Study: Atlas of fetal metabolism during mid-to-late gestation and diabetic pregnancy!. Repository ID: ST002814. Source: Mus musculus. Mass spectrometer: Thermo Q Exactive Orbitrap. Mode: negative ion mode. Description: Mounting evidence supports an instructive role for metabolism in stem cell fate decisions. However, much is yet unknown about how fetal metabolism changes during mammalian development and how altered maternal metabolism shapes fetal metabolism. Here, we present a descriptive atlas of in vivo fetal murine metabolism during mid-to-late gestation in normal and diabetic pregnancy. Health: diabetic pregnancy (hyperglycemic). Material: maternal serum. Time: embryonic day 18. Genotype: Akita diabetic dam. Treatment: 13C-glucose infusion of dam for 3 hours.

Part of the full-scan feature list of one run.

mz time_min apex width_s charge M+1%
302.014 5.63 7.6e4 49 - -
129.002 5.63 6.4e4 40 - -
359.075 5.63 4.4e4 21 - -
511.040 5.63 4.4e4 37 - -
381.080 5.63 4.3e4 25 - -
143.045 5.63 4.3e4 37 - -
129.013 5.63 3.8e4 34 - -
191.001 5.63 3.8e4 46 - -
184.951 5.63 3.4e4 134 - -
217.014 5.63 3.0e4 31 - -
144.065 5.63 2.7e4 62 - -
281.113 5.63 2.5e4 24 - -
487.168 5.63 2.5e4 12 - -
156.101 5.63 2.4e4 50 - -
618.153 5.63 2.3e4 24 - -
267.050 5.63 2.2e4 24 - -
433.121 5.69 2.5e5 28 1 25
373.100 5.69 1.5e5 30 1 18
190.950 5.69 9.8e4 22 - -
443.044 5.69 9.1e4 30 - -
116.104 5.69 8.6e4 31 - -
187.096 5.69 7.5e4 37 - -
353.039 5.69 6.1e4 15 - -
429.048 5.69 5.8e4 43 - -
632.148 5.69 5.6e4 30 - -
127.075 5.69 4.3e4 37 - -
197.011 5.69 3.7e4 46 - -
581.031 5.69 3.5e4 34 - -
451.091 5.69 3.2e4 22 - -
263.056 5.69 2.9e4 30 - -
490.131 5.69 2.5e4 15 - -
523.141 5.69 2.5e4 19 - -
315.070 5.69 2.4e4 25 - -
514.096 5.69 2.2e4 18 - -
379.099 5.74 2.3e5 19 - -
420.126 5.74 2.1e5 34 1 17
165.075 5.74 1.4e5 40 - -
99.007 5.74 1.3e5 25 - -
265.008 5.74 1.2e5 46 - -
233.077 5.74 1.1e5 37 - -
253.034 5.74 1.1e5 31 - -
182.933 5.74 1.0e5 25 - -
182.971 5.74 9.6e4 49 - -
190.987 5.74 8.8e4 25 - -
215.055 5.74 7.5e4 37 - -
199.053 5.74 7.5e4 25 - -
388.079 5.74 5.7e4 21 - -
413.044 5.74 4.9e4 27 - -
465.087 5.74 4.4e4 27 - -
261.011 5.74 4.0e4 40 - -
182.929 5.74 3.9e4 137 - -
190.982 5.74 3.0e4 31 - -
603.013 5.74 2.8e4 21 - -
130.040 5.74 1.9e4 47 - -
373.001 5.79 5.3e5 22 1 12
168.076 5.79 1.8e5 28 - -
380.987 5.79 1.5e5 28 - -
182.987 5.79 1.2e5 43 - -
480.138 5.79 1.1e5 31 - -
239.565 5.79 1.0e5 25 - -
253.092 5.79 8.7e4 63 - -
191.045 5.79 8.6e4 43 - -
435.087 5.79 7.9e4 33 - -
377.084 5.79 7.6e4 19 - -
171.076 5.79 6.7e4 65 - -
450.978 5.79 6.6e4 25 - -
453.136 5.79 5.7e4 22 - -
189.075 5.79 5.5e4 55 - -
129.057 5.79 4.9e4 37 - -
379.067 5.79 4.4e4 22 - -
349.089 5.79 4.3e4 40 - -
81.044 5.79 4.2e4 33 - -
265.043 5.79 3.8e4 28 - -
185.080 5.79 2.9e4 115 - -
151.038 5.79 2.1e4 53 - -
323.097 5.79 2.0e4 47 - -
170.081 5.79 2.0e4 37 - -
112.039 5.79 1.8e4 34 - -
458.964 5.79 1.6e4 13 - -
105.018 5.84 4.0e5 31 1 6
371.973 5.84 6.2e4 25 - -
114.087 5.84 5.5e4 22 - -
108.028 5.84 4.8e4 28 - -
287.124 5.84 4.7e4 28 - -
304.010 5.84 4.1e4 75 - -
412.108 5.84 3.8e4 31 - -
379.991 5.84 3.7e4 28 - -
182.980 5.84 3.7e4 22 - -
217.071 5.84 3.4e4 41 - -
239.091 5.84 3.2e4 31 - -
191.037 5.84 3.0e4 13 - -
784.146 5.84 3.0e4 19 - -
94.991 5.84 3.0e4 25 - -
131.070 5.84 2.5e4 65 - -
569.162 5.84 2.4e4 44 - -
181.035 5.84 2.3e4 28 - -
164.953 5.84 2.0e4 41 - -
156.065 5.84 1.9e4 54 - -
249.006 5.90 4.3e5 28 1 9
187.107 5.90 4.2e5 28 1 9
372.969 5.90 2.8e5 25 1 17
293.996 5.90 1.7e5 28 - -
331.090 5.90 1.4e5 15 - -
353.071 5.90 1.2e5 15 - -
115.002 5.90 8.6e4 34 - -
125.034 5.90 4.4e4 37 - -
302.054 5.90 4.3e4 22 - -
179.034 5.90 3.4e4 38 - -
157.024 5.90 3.0e4 31 - -
183.059 5.90 2.9e4 25 - -
387.152 5.90 2.8e4 12 - -
232.064 5.90 2.1e4 25 - -
179.046 5.90 2.0e4 22 - -
147.028 5.95 3.8e5 62 1 6
402.092 5.95 1.5e5 15 - -
155.000 5.95 1.3e5 25 - -
342.132 5.95 9.6e4 28 - -
140.985 5.95 9.3e4 34 - -
218.029 5.95 5.5e4 44 - -
114.022 5.95 4.6e4 31 - -
351.072 5.95 4.6e4 15 - -
171.040 5.95 4.5e4 43 - -
219.050 5.95 4.3e4 31 - -
217.107 5.95 3.8e4 49 - -
114.050 5.95 3.7e4 25 - -
138.021 5.95 3.5e4 15 - -
339.109 5.95 3.4e4 35 - -
350.075 5.95 3.1e4 15 - -
127.997 5.95 3.0e4 35 - -
272.088 5.95 2.9e4 34 - -
293.062 5.95 2.9e4 28 - -
545.187 5.95 2.3e4 12 - -
114.058 5.95 2.3e4 25 - -
229.070 5.95 2.0e4 34 - -
192.086 5.95 1.9e4 15 - -
243.086 5.95 1.9e4 31 - -
151.059 6.00 5.0e5 32 1 11
383.121 6.00 4.1e5 18 1 21
391.153 6.00 3.8e5 25 1 17
202.047 6.00 3.7e5 35 1 9
334.101 6.00 1.6e5 18 1 13
182.936 6.00 1.5e5 58 - -
263.099 6.00 1.5e5 22 - -
305.010 6.00 9.7e4 28 - -
285.080 6.00 7.6e4 18 - -
114.041 6.00 7.0e4 25 - -
242.040 6.00 5.9e4 38 - -
212.022 6.00 5.3e4 28 - -
594.207 6.00 5.1e4 12 - -
361.139 6.00 5.0e4 12 - -
218.021 6.00 4.8e4 32 - -
187.034 6.00 4.6e4 34 - -
405.102 6.00 4.5e4 15 - -
966.232 6.00 4.2e4 35 3 225
333.011 6.00 4.1e4 19 - -
336.897 6.00 3.9e4 44 - -
160.006 6.00 3.6e4 44 - -
302.134 6.00 3.5e4 28 - -
869.709 6.00 3.2e4 22 - -
128.009 6.00 3.2e4 28 - -
217.118 6.00 3.1e4 18 - -
281.013 6.00 2.9e4 25 - -
225.006 6.00 2.8e4 35 - -
180.049 6.00 2.6e4 18 - -
129.037 6.00 2.5e4 47 - -
352.134 6.00 2.2e4 22 - -
154.070 6.00 2.1e4 28 - -
174.039 6.00 1.9e4 22 - -
169.086 6.00 1.8e4 25 - -
247.081 6.00 1.8e4 25 - -
186.075 6.00 1.6e4 18 - -
312.119 6.05 2.1e5 22 1 17
141.065 6.05 1.5e5 32 - -
354.030 6.05 1.3e5 25 - -
399.094 6.05 7.2e4 18 - -
966.344 6.05 7.1e4 22 - -
182.995 6.05 5.2e4 41 - -
324.071 6.05 5.0e4 28 - -
413.135 6.05 4.2e4 35 - -
156.076 6.05 3.6e4 28 - -
242.102 6.05 3.4e4 65 - -
163.039 6.05 3.0e4 25 - -
178.016 6.05 2.8e4 25 - -
356.082 6.05 2.7e4 18 - -
114.069 6.05 2.6e4 19 - -
174.076 6.05 2.5e4 34 - -
307.084 6.05 2.2e4 16 - -
244.118 6.05 2.2e4 28 - -
88.030 6.05 2.1e4 12 - -
358.990 6.05 2.1e4 22 - -
295.102 6.05 2.0e4 25 - -
209.065 6.10 1.5e5 38 - -
277.085 6.10 1.5e5 25 1 19
153.026 6.10 1.1e5 38 - -
295.083 6.10 9.5e4 26 - -
135.011 6.10 8.0e4 16 - -
216.086 6.10 5.7e4 32 - -
215.091 6.10 4.4e4 44 - -
362.076 6.10 3.6e4 22 - -
166.021 6.10 3.2e4 128 - -
520.264 6.10 3.1e4 16 - -
201.086 6.10 3.1e4 32 - -
135.022 6.10 3.0e4 29 - -
870.010 6.10 2.8e4 38 - -
869.608 6.10 2.5e4 29 2 72
233.065 6.10 2.1e4 22 - -
205.081 6.10 2.1e4 22 - -
227.091 6.10 1.7e4 25 - -
132.029 6.15 3.5e5 28 - -
300.038 6.15 2.7e5 44 1 9
341.170 6.15 2.7e5 22 1 18
229.047 6.15 2.2e5 25 - -
220.081 6.15 1.2e5 22 - -
252.108 6.15 1.0e5 25 - -
159.076 6.15 8.9e4 28 - -
339.191 6.15 7.9e4 22 - -
114.018 6.15 7.3e4 35 - -
966.455 6.15 7.2e4 31 3 101
120.065 6.15 7.1e4 29 - -
292.150 6.15 7.0e4 19 - -
184.966 6.15 5.1e4 38 - -
522.243 6.15 4.9e4 16 - -
346.160 6.15 4.7e4 26 - -
544.225 6.15 4.2e4 16 - -
248.033 6.15 3.9e4 57 - -
180.090 6.15 3.4e4 28 - -
967.011 6.15 3.3e4 28 - -
251.076 6.15 3.1e4 35 - -
552.257 6.15 3.0e4 13 - -
495.205 6.15 2.8e4 16 - -
135.033 6.15 2.7e4 32 - -
283.067 6.15 2.5e4 19 - -
473.223 6.15 2.2e4 13 - -
264.089 6.15 2.1e4 13 - -
138.038 6.20 2.6e5 32 - -
220.118 6.20 1.9e5 29 - -
158.117 6.20 1.3e5 29 - -
99.044 6.20 8.9e4 29 - -
182.971 6.20 8.6e4 48 - -
966.677 6.20 8.4e4 35 - -
205.070 6.20 7.7e4 32 - -
205.034 6.20 5.3e4 22 - -
200.066 6.20 5.2e4 26 - -
289.061 6.20 4.5e4 48 - -
137.985 6.20 4.1e4 26 - -
337.093 6.20 4.0e4 29 - -
102.026 6.20 3.7e4 32 - -
869.908 6.20 3.6e4 32 - -
180.093 6.20 3.5e4 28 - -
255.059 6.20 3.4e4 16 - -
160.096 6.20 3.2e4 22 - -
262.129 6.20 3.2e4 13 - -
162.039 6.20 3.1e4 41 - -
83.012 6.20 2.9e4 44 - -
356.118 6.20 2.8e4 22 - -
361.173 6.20 2.8e4 16 - -
232.093 6.20 2.2e4 19 - -
304.101 6.20 1.9e4 19 - -
184.968 6.20 1.9e4 22 - -
94.982 6.20 1.7e4 47 - -
206.029 6.20 1.7e4 28 - -
89.032 6.20 1.6e4 22 - -
139.042 6.26 3.7e5 32 - -
164.037 6.26 3.4e5 19 - -
290.087 6.26 3.2e5 26 1 12
159.039 6.26 8.0e4 22 - -
135.046 6.26 7.9e4 38 - -
201.123 6.26 7.2e4 19 - -
316.979 6.26 5.8e4 32 - -
363.152 6.26 5.7e4 22 - -
135.023 6.26 4.8e4 38 - -
200.055 6.26 4.4e4 26 - -
185.005 6.26 4.0e4 22 - -
327.158 6.26 3.3e4 22 - -
203.102 6.26 2.7e4 19 - -
329.123 6.26 2.5e4 41 - -
306.994 6.26 2.4e4 32 - -
342.118 6.26 2.1e4 13 - -
245.113 6.31 1.9e5 22 1 18
334.990 6.31 7.6e4 35 - -
135.070 6.31 7.4e4 42 - -
243.122 6.31 6.1e4 22 - -
175.060 6.31 5.9e4 32 - -
141.015 6.31 5.9e4 29 - -
347.057 6.31 4.0e4 13 - -
238.006 6.31 2.4e4 29 - -
166.076 6.31 1.8e4 26 - -
287.051 6.37 4.7e5 22 1 14
146.044 6.37 2.4e5 19 - -
111.018 6.37 7.6e4 35 - -
359.097 6.37 7.0e4 29 - -
262.122 6.37 5.9e4 23 - -
305.098 6.37 5.6e4 26 - -
167.011 6.37 5.0e4 32 - -
195.073 6.37 4.5e4 19 - -
276.930 6.37 3.5e4 51 - -
372.113 6.37 3.0e4 13 - -
175.071 6.37 2.9e4 22 - -
154.946 6.37 2.5e4 32 - -
333.994 6.37 2.2e4 16 - -
114.956 6.37 1.9e4 41 - -
172.956 6.42 1.6e5 44 - -
103.002 6.42 1.5e5 41 - -
135.012 6.42 7.2e4 29 - -
308.994 6.42 5.8e4 29 - -
258.920 6.42 5.0e4 54 - -
135.024 6.42 4.3e4 26 - -
122.966 6.42 4.3e4 50 - -
185.025 6.42 2.7e4 38 - -
284.124 6.42 2.4e4 23 - -
341.120 6.42 2.1e4 13 - -
167.052 6.42 1.9e4 29 - -
94.976 6.42 1.8e4 22 - -
303.057 6.47 5.0e5 13 1 13
102.054 6.47 4.9e5 26 - -
197.021 6.47 2.7e5 19 - -
359.083 6.47 1.7e5 13 - -
347.083 6.47 1.7e5 19 - -
154.016 6.47 1.3e5 38 - -
192.058 6.47 1.3e5 35 - -
182.937 6.47 1.3e5 26 - -
189.001 6.47 1.1e5 16 - -
331.052 6.47 9.5e4 16 - -
182.954 6.47 8.8e4 72 - -
182.956 6.47 8.7e4 35 - -
227.102 6.47 7.0e4 87 - -
345.067 6.47 6.9e4 13 - -
378.107 6.47 5.0e4 13 - -
173.081 6.47 4.6e4 35 - -
417.122 6.47 2.9e4 13 - -
267.071 6.47 1.9e4 19 - -
78.917 6.53 5.3e5 10 - -
333.067 6.53 1.9e5 16 - -
359.047 6.53 1.7e5 16 - -
211.000 6.53 1.2e5 37 - -
393.114 6.53 9.4e4 13 - -
361.062 6.53 5.7e4 13 - -
279.052 6.53 4.2e4 13 - -
205.036 6.58 3.9e5 22 2 13
142.916 6.58 3.3e5 19 - -
125.034 6.58 3.1e5 16 - -
140.918 6.58 3.1e5 22 - -
270.981 6.58 1.4e5 16 - -
425.105 6.58 1.3e5 16 - -
224.978 6.58 1.1e5 13 - -
228.970 6.58 9.0e4 13 - -
248.059 6.58 8.9e4 26 - -
270.945 6.58 7.8e4 13 - -
279.003 6.58 7.6e4 19 - -
325.093 6.58 7.5e4 16 - -
300.008 6.58 3.5e4 13 - -
254.881 6.63 3.8e5 19 - -
252.883 6.63 3.8e5 19 - -
341.007 6.63 1.9e5 16 - -
272.979 6.63 1.4e5 16 - -
196.073 6.63 1.3e5 16 - -
216.953 6.63 1.3e5 22 - -
318.000 6.63 1.3e5 16 - -
214.954 6.63 1.2e5 13 - -
342.010 6.63 1.2e5 16 - -
316.002 6.63 1.1e5 19 - -
340.013 6.63 9.6e4 19 - -
230.968 6.63 8.9e4 16 - -
272.943 6.63 8.3e4 13 - -
204.029 6.63 4.8e4 51 - -
184.988 6.63 4.2e4 42 - -
253.883 6.63 3.3e4 13 - -
239.114 6.69 2.9e5 25 - -
269.014 6.69 2.8e5 16 - -
136.876 6.69 2.6e5 22 - -
138.874 6.69 2.6e5 22 - -
267.017 6.69 2.0e5 16 - -
330.917 6.69 1.9e5 13 - -
292.003 6.69 1.3e5 22 - -
187.090 6.69 1.2e5 25 - -
182.823 6.69 1.1e5 13 - -
290.005 6.69 1.1e5 28 - -
80.964 6.69 1.1e5 40 - -
179.080 6.69 1.0e5 13 - -
332.914 6.69 1.0e5 13 - -
140.871 6.69 9.9e4 19 - -
130.956 6.69 8.9e4 19 - -
138.018 6.69 8.3e4 155 - -
320.091 6.69 5.6e4 13 - -
326.098 6.69 5.2e4 13 - -
256.058 6.69 5.0e4 16 - -
433.062 6.69 4.5e4 16 - -
236.076 6.74 4.4e5 15 - -
285.044 6.74 3.8e5 12 - -
368.046 6.74 2.7e5 15 - -
366.048 6.74 2.7e5 15 - -
110.974 6.74 2.6e5 28 - -
272.053 6.74 2.5e5 19 - -
286.911 6.74 1.9e5 12 - -
209.933 6.74 1.8e5 12 - -
168.017 6.74 1.7e5 25 - -
288.991 6.74 1.7e5 22 - -
185.020 6.74 1.6e5 16 - -
290.990 6.74 1.5e5 19 - -
202.996 6.74 1.4e5 16 - -
